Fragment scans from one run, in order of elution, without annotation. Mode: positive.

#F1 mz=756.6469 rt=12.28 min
158.9996 519
209.1290 174
227.0051 999
235.1838 196
284.0448 179
383.3166 170
431.0105 196
454.0218 230
481.1521 196
495.6903 162
499.0196 234
517.4391 162
534.9166 170
535.4507 187
621.0499 196
643.8703 166
647.6000 391
648.6068 238
685.8479 162
686.8909 174
687.0578 162
711.5771 268
712.5559 501
713.5461 268
720.0265 174
751.0604 166
753.5874 157
753.6595 174

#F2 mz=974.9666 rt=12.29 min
159.0022 144
177.0134 99
217.1404 107
224.1504 91
226.2533 99
226.9215 91
226.9754 109
227.0041 999
277.2097 112
288.1694 87
295.0080 186
333.2459 126
353.2122 109
363.0104 363
431.0171 310
433.0305 93
436.0055 89
466.6674 109
501.0364 95
635.0349 122
667.7047 95
703.0335 444
707.8195 89
771.0350 227
773.0369 91
839.0367 338
839.1794 109
971.8509 91

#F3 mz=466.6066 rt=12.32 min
158.9679 417
167.9772 253
188.8197 229
214.2467 264
226.9506 223
242.2815 999
243.2856 264
271.3154 229
272.2210 294
305.9402 241
311.2755 258
322.3451 235
326.2409 211
365.7740 223
397.2114 223
422.9701 311
423.0274 306
426.7935 223
461.7858 253
463.7767 300
464.1582 217
464.3375 329
464.5244 470

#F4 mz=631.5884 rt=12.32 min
147.1148 115
158.9609 794
173.0527 112
216.9234 118
218.1256 112
226.9489 806
237.1422 135
294.9375 236
308.7349 118
317.2131 155
319.2195 138
362.9251 817
363.9378 127
378.2854 109
411.3448 112
430.9127 999
431.9155 124
444.9839 118
498.9047 187
499.9084 124
526.9777 170
530.5199 124
566.8873 150
627.4630 153
628.6483 193
628.8995 124
629.4623 144
629.5843 127

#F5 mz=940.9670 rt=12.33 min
131.0711 276
158.9629 389
224.9578 295
226.9501 999
276.9866 212
277.1737 315
278.1670 241
355.0776 217
362.9226 984
363.0120 226
374.1535 212
385.2290 212
401.8379 221
430.9081 920
432.9045 207
495.5792 226
496.5544 226
498.9006 438
502.8630 251
522.6099 212
635.8864 290
685.4681 212
702.8586 221
769.4683 212
770.8629 423
798.4158 212
838.8414 261
872.8317 271

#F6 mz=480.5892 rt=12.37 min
158.9581 409
184.8920 315
228.2296 999
243.3031 385
256.2602 983
275.1358 299
284.2958 267
302.9791 283
310.3152 299
310.3503 307
340.3592 291
342.9692 322
348.9030 315
352.0252 338
354.3704 307
367.2651 315
379.2498 299
388.8365 315
405.3939 291
439.6947 488
441.2945 275
446.8894 291

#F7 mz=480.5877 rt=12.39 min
132.9874 400
184.8858 445
228.2258 736
230.0064 345
242.2817 336
256.2628 999
257.2635 681
284.2895 254
302.8184 327
310.0509 599
310.3068 318
340.3594 409
345.1901 336
347.1749 345
376.9996 372
382.2968 327
386.0181 336
389.2901 318
392.4260 327
417.0840 363
418.8784 354
429.5276 345
474.2498 345
477.4843 400
478.2543 327
478.3114 345
478.5081 282
478.7898 599

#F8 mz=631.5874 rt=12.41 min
79.9012 89
122.0888 117
158.9631 308
179.1478 117
186.7984 125
226.9500 999
227.9536 164
235.1233 102
269.9431 89
294.9362 251
305.1639 125
310.9169 104
319.2263 242
320.2339 123
357.1501 91
362.9243 899
375.2552 297
375.4128 91
377.2654 94
410.2993 119
430.9106 729
498.8928 159
560.5735 102
566.8943 189
590.6191 94
621.5185 94
629.4959 153
629.5170 115

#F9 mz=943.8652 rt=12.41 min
157.0111 223
158.9667 363
223.0926 218
225.2560 240
226.9491 999
234.9891 229
301.2064 318
362.9222 759
436.3018 218
460.8147 262
466.5323 346
498.9468 246
566.8803 608
607.3405 402
703.8467 234
705.3048 313
719.4709 352
770.8647 447
812.8246 223
831.5883 491
832.5949 664
833.6729 318
833.8511 307
860.7948 240
881.6900 229
897.3008 307
941.6816 352
941.7265 402

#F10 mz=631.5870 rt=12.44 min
90.9487 84
122.0931 94
158.9596 310
209.8064 86
216.9300 94
226.8806 94
226.9488 999
227.9548 100
241.9003 86
245.2206 88
313.2693 269
319.2227 161
320.2233 128
321.2351 102
326.3011 114
362.9258 715
372.8600 100
375.2478 185
415.9702 94
430.9124 636
436.7462 90
439.1161 88
498.8994 261
530.5151 116
585.5219 88
613.4517 102
628.8955 110
629.4343 88

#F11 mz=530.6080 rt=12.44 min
123.9429 348
158.9641 437
226.9515 999
227.9551 264
245.1053 281
256.9546 241
261.1026 252
294.9348 208
320.3499 236
326.8694 269
326.8982 224
361.7985 196
393.2220 297
397.0199 202
420.8922 224
445.7806 202
447.3578 320
455.4000 281
465.2423 219
466.3161 236
483.3680 208
488.4878 224
496.3356 247
498.8929 314
527.2927 269
527.3372 236
528.5497 466
530.6146 208

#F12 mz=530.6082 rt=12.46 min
158.9586 385
158.9821 54
165.0541 58
167.0365 74
226.9492 999
227.9510 67
243.9376 64
259.9043 57
260.8741 70
294.9371 103
325.0941 75
348.1202 65
352.8335 58
359.1646 63
362.9274 100
385.2589 57
421.8887 61
430.9009 153
431.9109 114
457.5258 65
464.1909 79
477.3395 64
488.4724 96
498.8941 95
500.7168 58
512.0024 64
524.8114 63
528.5468 166

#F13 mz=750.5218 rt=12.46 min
158.9587 116
158.9770 91
198.9554 93
210.9899 95
219.0972 91
226.9486 225
309.1396 97
345.1226 87
446.8777 126
456.8364 97
457.2321 93
466.5308 105
546.0695 103
566.8762 165
582.9575 93
652.1723 108
672.6713 91
684.9396 110
685.4338 139
693.3228 103
695.3264 139
708.1394 89
709.3749 999
710.3823 459
711.3744 196
712.3734 186
713.3763 145
746.8602 170

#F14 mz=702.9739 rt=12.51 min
159.0008 278
227.0052 815
229.0105 44
295.0019 72
296.0141 49
352.1251 42
363.0146 418
364.0156 63
431.0170 999
432.0141 101
439.3292 52
492.3603 40
499.0214 189
567.0256 190
568.0276 88
633.6680 133
633.7200 40
635.0386 108
700.7784 52

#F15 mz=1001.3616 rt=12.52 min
227.0070 482
237.1605 91
257.1810 119
298.0178 100
363.0111 200
388.9471 91
389.0206 87
420.9751 87
431.0202 270
446.9888 91
448.0204 91
466.6639 91
494.6841 999
495.1158 91
495.6872 347
496.6936 155
499.5615 91
511.3056 100
522.7228 287
524.0039 94
531.6683 91
589.4787 106
648.4004 91
703.0453 108
865.9746 115
955.4968 89
971.0646 96
982.6546 123

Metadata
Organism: Cyanobacteria
Acquired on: maXis
Study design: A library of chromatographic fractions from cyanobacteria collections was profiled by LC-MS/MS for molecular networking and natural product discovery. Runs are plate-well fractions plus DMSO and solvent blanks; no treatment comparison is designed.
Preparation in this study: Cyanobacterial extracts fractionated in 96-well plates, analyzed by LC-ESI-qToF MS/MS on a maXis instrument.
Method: LC-ESI-qToF MS/MS, maXis
Data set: Cyanobacteria
Repository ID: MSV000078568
